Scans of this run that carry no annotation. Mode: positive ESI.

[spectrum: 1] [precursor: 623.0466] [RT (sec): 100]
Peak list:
(269.937, 66)
(289.945, 57)
(331.954, 89)
(351.959, 65)
(393.971, 154)
(395.967, 43)
(413.975, 112)
(415.974, 117)
(455.985, 164)
(457.982, 65)
(475.994, 162)
(477.989, 357)
(478.993, 47)
(540.006, 999)
(541.007, 114)
(558.016, 355)

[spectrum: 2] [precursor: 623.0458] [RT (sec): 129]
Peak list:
(289.942, 46)
(290.926, 45)
(331.952, 68)
(351.960, 60)
(353.954, 45)
(393.971, 165)
(395.967, 47)
(413.977, 95)
(415.973, 126)
(455.988, 168)
(457.986, 41)
(475.994, 178)
(477.990, 308)
(478.988, 59)
(540.007, 999)
(541.009, 107)
(558.017, 266)

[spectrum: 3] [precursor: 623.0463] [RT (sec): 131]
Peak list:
(289.941, 55)
(291.938, 48)
(331.953, 125)
(351.962, 112)
(393.970, 264)
(413.977, 128)
(415.969, 124)
(455.987, 210)
(457.981, 61)
(475.992, 216)
(477.989, 450)
(494.006, 46)
(540.007, 999)
(541.009, 118)
(558.017, 258)

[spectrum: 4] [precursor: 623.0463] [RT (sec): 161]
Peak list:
(292.919, 42)
(331.953, 73)
(351.958, 60)
(393.971, 169)
(413.978, 99)
(415.973, 142)
(455.988, 124)
(457.980, 52)
(475.994, 123)
(477.988, 284)
(540.006, 999)
(541.008, 111)
(558.017, 271)
(559.019, 42)

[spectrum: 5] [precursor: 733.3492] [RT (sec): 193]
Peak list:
(134.996, 66)
(622.039, 68)
(643.951, 55)
(644.008, 999)

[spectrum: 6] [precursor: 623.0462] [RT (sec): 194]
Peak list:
(125.990, 51)
(331.950, 111)
(351.962, 60)
(373.965, 55)
(393.970, 191)
(413.975, 127)
(415.972, 96)
(455.986, 168)
(457.988, 77)
(475.992, 153)
(477.990, 385)
(478.991, 56)
(540.007, 999)
(541.010, 122)
(558.015, 322)
(602.026, 50)

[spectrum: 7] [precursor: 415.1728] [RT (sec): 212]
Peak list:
(153.023, 77)
(165.020, 26)
(171.032, 51)
(189.036, 32)
(190.047, 30)
(191.037, 65)
(209.048, 447)
(210.057, 31)
(211.045, 22)
(227.058, 999)
(228.059, 130)
(245.069, 780)
(246.073, 114)
(263.080, 248)
(264.077, 29)
(281.090, 23)
(358.967, 22)

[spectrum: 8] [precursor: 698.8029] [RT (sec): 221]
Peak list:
(120.080, 400)
(121.082, 66)
(177.087, 999)
(178.090, 111)
(217.097, 41)
(235.106, 164)
(240.133, 41)
(267.149, 54)
(268.131, 91)
(306.143, 59)
(324.154, 249)
(325.159, 119)
(352.167, 51)
(382.173, 127)
(463.681, 48)
(471.218, 55)
(497.202, 77)
(498.205, 49)
(523.211, 37)
(528.255, 36)
(537.211, 36)
(538.209, 34)
(556.724, 45)
(587.523, 34)
(588.881, 36)
(611.250, 67)
(645.251, 35)
(654.265, 48)

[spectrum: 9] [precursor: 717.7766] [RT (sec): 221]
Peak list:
(120.079, 465)
(368.139, 391)
(469.662, 999)
(470.162, 596)
(527.179, 924)
(527.687, 372)
(673.739, 627)
(682.244, 751)
(682.748, 422)
(686.765, 403)
(695.738, 465)
(709.251, 379)
(710.771, 490)

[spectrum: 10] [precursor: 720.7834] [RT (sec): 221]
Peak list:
(324.163, 28)
(434.136, 33)
(440.135, 30)
(469.661, 43)
(527.681, 29)
(665.229, 26)
(673.746, 29)
(682.242, 29)
(682.738, 32)
(683.747, 36)
(708.745, 58)
(709.263, 50)
(709.754, 38)
(710.253, 45)
(717.761, 868)
(718.258, 999)
(718.420, 47)
(718.760, 462)
(719.258, 110)

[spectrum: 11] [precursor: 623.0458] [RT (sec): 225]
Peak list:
(290.926, 49)
(331.953, 121)
(351.959, 63)
(353.956, 54)
(393.970, 199)
(413.977, 97)
(415.973, 117)
(455.988, 157)
(457.985, 67)
(475.992, 264)
(477.988, 406)
(478.984, 48)
(540.006, 999)
(541.009, 117)
(558.017, 342)

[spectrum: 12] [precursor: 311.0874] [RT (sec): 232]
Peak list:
(65.038, 48)
(80.049, 29)
(92.049, 394)
(93.054, 30)
(99.055, 22)
(108.044, 581)
(109.047, 49)
(110.058, 20)
(124.050, 20)
(125.057, 26)
(127.050, 46)
(141.053, 87)
(154.061, 136)
(155.069, 49)
(156.011, 243)
(156.076, 999)
(157.049, 42)
(157.078, 65)
(173.058, 99)
(218.023, 48)
(230.079, 42)
(245.103, 53)

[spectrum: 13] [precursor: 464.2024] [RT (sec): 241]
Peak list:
(137.059, 146)
(171.040, 43)
(175.076, 60)
(203.070, 694)
(204.076, 116)
(205.074, 45)
(288.159, 999)
(289.163, 160)
(359.063, 55)

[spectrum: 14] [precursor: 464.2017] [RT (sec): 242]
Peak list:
(112.076, 64)
(113.021, 37)
(131.045, 37)
(137.058, 216)
(138.063, 36)
(143.047, 55)
(144.055, 29)
(161.058, 63)
(162.064, 33)
(171.042, 32)
(175.074, 98)
(203.070, 999)
(204.072, 55)
(205.076, 50)
(220.931, 34)
(224.891, 31)
(288.158, 595)
(289.162, 193)
(316.883, 30)

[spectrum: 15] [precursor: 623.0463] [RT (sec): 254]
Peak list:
(289.942, 52)
(331.954, 89)
(351.961, 57)
(393.970, 183)
(413.978, 106)
(415.973, 122)
(455.991, 141)
(457.984, 56)
(475.993, 196)
(477.990, 366)
(540.005, 999)
(541.008, 121)
(558.016, 315)

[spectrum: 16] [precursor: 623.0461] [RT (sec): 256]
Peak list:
(331.952, 94)
(351.959, 76)
(393.972, 169)
(413.977, 145)
(415.975, 134)
(455.988, 176)
(457.981, 71)
(475.994, 180)
(477.990, 373)
(540.006, 999)
(541.010, 121)
(558.019, 359)

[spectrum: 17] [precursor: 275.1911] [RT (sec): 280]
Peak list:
(69.071, 224)
(77.038, 65)
(79.054, 264)
(81.070, 275)
(83.048, 80)
(83.085, 857)
(84.089, 75)
(91.055, 155)
(93.070, 85)
(95.086, 79)
(97.101, 999)
(98.104, 80)
(105.071, 112)
(107.085, 351)
(117.070, 129)
(125.096, 991)
(126.100, 91)
(135.080, 124)
(153.021, 132)
(171.031, 110)
(171.100, 402)
(181.082, 135)
(183.031, 69)
(189.111, 100)
(209.046, 137)
(221.153, 67)
(227.056, 65)
(245.065, 71)

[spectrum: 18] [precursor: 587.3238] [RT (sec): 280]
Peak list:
(245.063, 59)
(263.082, 43)
(313.130, 651)
(314.135, 145)
(319.148, 46)
(331.142, 999)
(332.145, 195)
(349.157, 49)
(386.970, 27)
(449.073, 24)
(557.872, 25)
(558.021, 36)

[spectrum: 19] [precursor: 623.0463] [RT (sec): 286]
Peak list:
(289.943, 56)
(331.953, 120)
(351.960, 65)
(393.968, 169)
(413.976, 144)
(415.969, 85)
(455.985, 161)
(457.980, 53)
(475.992, 166)
(477.990, 321)
(540.006, 999)
(541.008, 99)
(558.017, 311)
(559.019, 55)

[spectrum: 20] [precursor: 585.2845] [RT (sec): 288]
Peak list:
(174.090, 41)
(227.118, 45)
(241.136, 66)
(267.113, 130)
(282.111, 157)
(283.116, 42)
(285.123, 734)
(286.128, 190)
(287.138, 407)
(288.143, 61)
(297.121, 41)
(299.138, 999)
(300.143, 280)
(301.151, 146)
(302.157, 33)
(412.184, 41)
(490.215, 68)
(495.214, 73)
(496.218, 41)
(508.225, 72)
(509.235, 32)
(524.247, 38)
(540.251, 31)
(550.236, 85)
(551.237, 35)
(568.245, 492)
(569.248, 175)
(570.250, 39)

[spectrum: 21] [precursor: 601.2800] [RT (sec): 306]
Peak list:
(99.988, 38)
(243.114, 47)
(285.123, 107)
(299.139, 999)
(300.145, 325)
(303.133, 62)

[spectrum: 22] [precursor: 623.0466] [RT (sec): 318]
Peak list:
(125.992, 51)
(289.942, 51)
(290.926, 47)
(329.956, 46)
(331.955, 87)
(351.960, 71)
(393.973, 208)
(413.973, 129)
(415.973, 131)
(455.987, 220)
(475.993, 188)
(477.988, 379)
(478.989, 47)
(540.005, 999)
(541.010, 146)
(558.017, 405)

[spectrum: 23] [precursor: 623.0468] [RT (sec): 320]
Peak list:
(289.946, 44)
(331.953, 50)
(333.948, 51)
(351.963, 65)
(393.969, 167)
(395.970, 43)
(413.977, 108)
(415.972, 121)
(455.988, 140)
(457.983, 58)
(475.993, 143)
(477.991, 355)
(540.005, 999)
(541.005, 93)
(558.015, 321)

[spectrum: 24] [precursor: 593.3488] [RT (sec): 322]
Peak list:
(124.074, 47)
(180.101, 999)
(181.105, 123)
(301.156, 114)
(302.154, 32)
(303.168, 510)
(324.895, 38)
(343.169, 251)
(344.168, 89)
(380.914, 35)
(468.248, 141)
(469.252, 80)

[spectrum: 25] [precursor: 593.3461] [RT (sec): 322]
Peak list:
(111.076, 51)
(124.074, 47)
(166.076, 45)
(180.101, 999)
(181.106, 91)
(194.933, 42)
(301.158, 89)
(303.170, 424)
(304.174, 81)
(343.166, 68)
(344.175, 76)
(466.226, 60)
(467.236, 46)
(468.246, 161)
(469.250, 59)

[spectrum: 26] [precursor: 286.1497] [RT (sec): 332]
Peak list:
(77.038, 26)
(79.054, 53)
(103.054, 57)
(112.072, 39)
(115.054, 672)
(116.055, 71)
(117.069, 76)
(135.043, 744)
(136.047, 71)
(143.050, 546)
(144.054, 130)
(145.062, 35)
(151.100, 29)
(155.061, 42)
(159.043, 144)
(171.042, 411)
(172.046, 91)
(173.058, 139)
(174.064, 37)
(201.054, 999)
(202.056, 100)
(203.060, 22)

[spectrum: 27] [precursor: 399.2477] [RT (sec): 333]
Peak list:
(125.093, 167)
(150.061, 128)
(229.144, 244)
(319.190, 183)
(331.204, 144)
(337.203, 313)
(399.242, 999)

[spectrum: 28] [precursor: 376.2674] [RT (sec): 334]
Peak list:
(125.070, 95)
(126.057, 102)
(135.118, 61)
(147.121, 49)
(196.041, 46)
(208.142, 308)
(209.127, 876)
(210.125, 47)
(218.130, 497)
(219.112, 89)
(219.131, 137)
(259.168, 68)
(274.190, 64)
(275.175, 695)
(276.176, 76)
(292.205, 861)
(293.187, 485)
(294.190, 132)
(299.920, 44)
(302.187, 999)
(303.188, 187)
(310.881, 50)
(330.915, 48)
(358.248, 170)
(360.251, 45)
(373.974, 47)

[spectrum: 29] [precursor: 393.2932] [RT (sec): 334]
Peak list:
(209.129, 75)
(218.127, 37)
(292.201, 99)
(293.182, 39)
(302.185, 202)
(373.965, 51)
(376.260, 999)
(377.269, 119)

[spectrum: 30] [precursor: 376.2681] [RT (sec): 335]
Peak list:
(125.071, 194)
(126.054, 128)
(191.118, 91)
(192.100, 52)
(208.144, 165)
(209.129, 644)
(210.115, 77)
(210.131, 99)
(218.129, 309)
(219.114, 97)
(228.115, 28)
(260.152, 36)
(274.191, 62)
(275.175, 356)
(276.181, 36)
(277.181, 25)
(292.200, 955)
(293.187, 443)
(294.188, 70)
(302.185, 999)
(303.190, 163)
(343.221, 37)
(358.246, 78)
(359.252, 21)

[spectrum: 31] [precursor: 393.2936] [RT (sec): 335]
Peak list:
(209.130, 144)
(218.127, 77)
(219.112, 47)
(262.872, 62)
(292.204, 75)
(293.187, 86)
(294.188, 47)
(302.184, 273)
(303.182, 40)
(376.259, 999)
(377.260, 220)
(378.272, 61)

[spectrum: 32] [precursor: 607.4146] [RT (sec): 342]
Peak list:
(104.114, 46)
(547.076, 58)
(607.406, 999)

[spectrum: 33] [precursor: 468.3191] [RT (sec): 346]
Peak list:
(86.098, 141)
(98.987, 44)
(124.999, 158)
(184.072, 999)
(185.076, 91)
(186.078, 24)
(245.069, 21)
(285.246, 30)

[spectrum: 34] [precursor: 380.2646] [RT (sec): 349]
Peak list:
(79.055, 53)
(82.065, 296)
(109.099, 39)
(110.098, 38)
(131.001, 48)
(262.252, 41)
(264.267, 999)
(265.271, 285)
(345.834, 62)

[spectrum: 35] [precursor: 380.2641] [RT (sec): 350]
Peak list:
(81.053, 37)
(82.065, 188)
(83.086, 34)
(93.070, 58)
(96.080, 74)
(188.915, 40)
(231.008, 39)
(262.249, 86)
(264.268, 999)
(265.272, 305)
(266.275, 63)
(299.133, 38)

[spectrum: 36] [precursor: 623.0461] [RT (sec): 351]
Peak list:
(393.969, 173)
(413.975, 149)
(415.973, 150)
(455.984, 186)
(475.993, 213)
(477.989, 335)
(478.982, 46)
(540.007, 999)
(541.008, 78)
(558.017, 285)

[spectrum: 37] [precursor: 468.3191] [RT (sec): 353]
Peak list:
(71.073, 21)
(86.096, 136)
(104.107, 355)
(125.000, 147)
(166.061, 42)
(184.073, 999)
(185.075, 81)
(258.109, 21)
(285.243, 35)
(450.296, 27)

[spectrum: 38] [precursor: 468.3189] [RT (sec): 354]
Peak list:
(86.099, 62)
(98.984, 36)
(104.107, 402)
(105.109, 32)
(124.999, 219)
(131.003, 34)
(136.917, 36)
(184.072, 999)
(185.075, 87)
(253.967, 28)
(359.220, 26)
(392.231, 31)
(431.244, 36)
(449.253, 30)
(450.298, 57)

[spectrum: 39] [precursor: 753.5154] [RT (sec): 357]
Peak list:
(129.057, 46)
(151.005, 30)
(184.073, 999)
(604.846, 32)

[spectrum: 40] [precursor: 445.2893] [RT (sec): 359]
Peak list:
(81.070, 83)
(83.084, 81)
(97.101, 323)
(98.104, 82)
(107.086, 134)
(125.096, 338)
(126.099, 36)
(153.091, 162)
(154.095, 39)
(171.101, 559)
(172.103, 53)
(189.113, 169)
(221.050, 35)
(221.151, 103)
(239.164, 273)
(257.174, 999)
(258.176, 120)
(427.268, 285)

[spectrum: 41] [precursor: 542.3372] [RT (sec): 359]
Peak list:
(86.095, 49)
(104.107, 271)
(124.999, 59)
(184.073, 999)
(185.075, 39)
(524.317, 27)
(525.315, 21)

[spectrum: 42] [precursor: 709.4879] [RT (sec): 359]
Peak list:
(99.987, 895)
(104.106, 969)
(622.024, 999)

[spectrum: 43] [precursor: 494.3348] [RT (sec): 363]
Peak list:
(86.096, 109)
(104.107, 303)
(124.999, 94)
(184.073, 999)
(185.077, 75)
(311.257, 61)
(476.316, 25)

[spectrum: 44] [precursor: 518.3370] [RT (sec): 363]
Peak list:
(86.096, 83)
(104.107, 693)
(125.000, 62)
(146.984, 349)
(181.027, 63)
(184.074, 999)
(302.883, 57)
(311.255, 205)
(353.328, 49)
(457.232, 912)
(458.235, 239)
(459.243, 66)
(515.698, 55)
(516.306, 59)

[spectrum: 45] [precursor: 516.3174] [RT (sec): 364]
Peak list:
(86.097, 59)
(104.106, 296)
(146.981, 241)
(184.075, 158)
(261.957, 58)
(311.257, 213)
(338.915, 52)
(346.110, 52)
(457.231, 999)
(458.236, 301)
(459.238, 51)

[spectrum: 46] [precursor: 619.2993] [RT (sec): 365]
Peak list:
(107.085, 55)
(155.008, 37)
(203.183, 38)
(269.936, 37)
(287.241, 43)
(289.939, 50)
(331.954, 97)
(333.952, 50)
(335.070, 46)
(351.957, 77)
(352.950, 43)
(353.955, 39)
(361.272, 214)
(362.279, 36)
(393.971, 159)
(413.973, 146)
(415.966, 62)
(416.963, 42)
(455.985, 187)
(457.985, 89)
(475.992, 225)
(477.987, 425)
(478.993, 37)
(494.015, 44)
(520.011, 48)
(540.006, 999)
(541.012, 63)
(558.015, 292)

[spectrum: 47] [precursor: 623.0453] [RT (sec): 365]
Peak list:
(98.983, 56)
(125.991, 68)
(291.937, 56)
(331.954, 88)
(351.960, 67)
(361.273, 128)
(393.971, 189)
(413.980, 118)
(415.971, 145)
(455.987, 182)
(457.982, 51)
(475.992, 190)
(477.988, 358)
(540.006, 999)
(541.010, 135)
(558.017, 346)
(559.023, 49)
(621.420, 300)

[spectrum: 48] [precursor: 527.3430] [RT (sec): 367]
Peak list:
(442.050, 804)
(514.038, 999)
(524.309, 791)

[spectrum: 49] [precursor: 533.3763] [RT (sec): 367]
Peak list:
(263.931, 852)
(299.988, 970)
(393.897, 999)
(530.819, 911)

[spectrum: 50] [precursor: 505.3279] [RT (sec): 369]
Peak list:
(104.103, 89)
(124.080, 97)
(198.052, 91)
(203.181, 89)
(267.161, 76)
(324.836, 100)
(361.274, 999)
(362.275, 613)
(421.993, 95)
(445.229, 204)
(502.274, 91)

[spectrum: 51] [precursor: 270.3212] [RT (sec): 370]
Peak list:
(102.127, 111)
(116.987, 56)
(118.919, 93)
(119.015, 56)
(136.929, 206)
(184.209, 117)
(186.220, 999)
(187.230, 58)

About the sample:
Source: Homo sapiens
MS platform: maXis
Preparation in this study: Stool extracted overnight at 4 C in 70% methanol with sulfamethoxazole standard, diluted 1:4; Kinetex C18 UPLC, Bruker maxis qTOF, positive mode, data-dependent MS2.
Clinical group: inflammatory bowel disease
Material: blood serum
Data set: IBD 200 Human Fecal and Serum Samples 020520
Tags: human, fecal, IBD
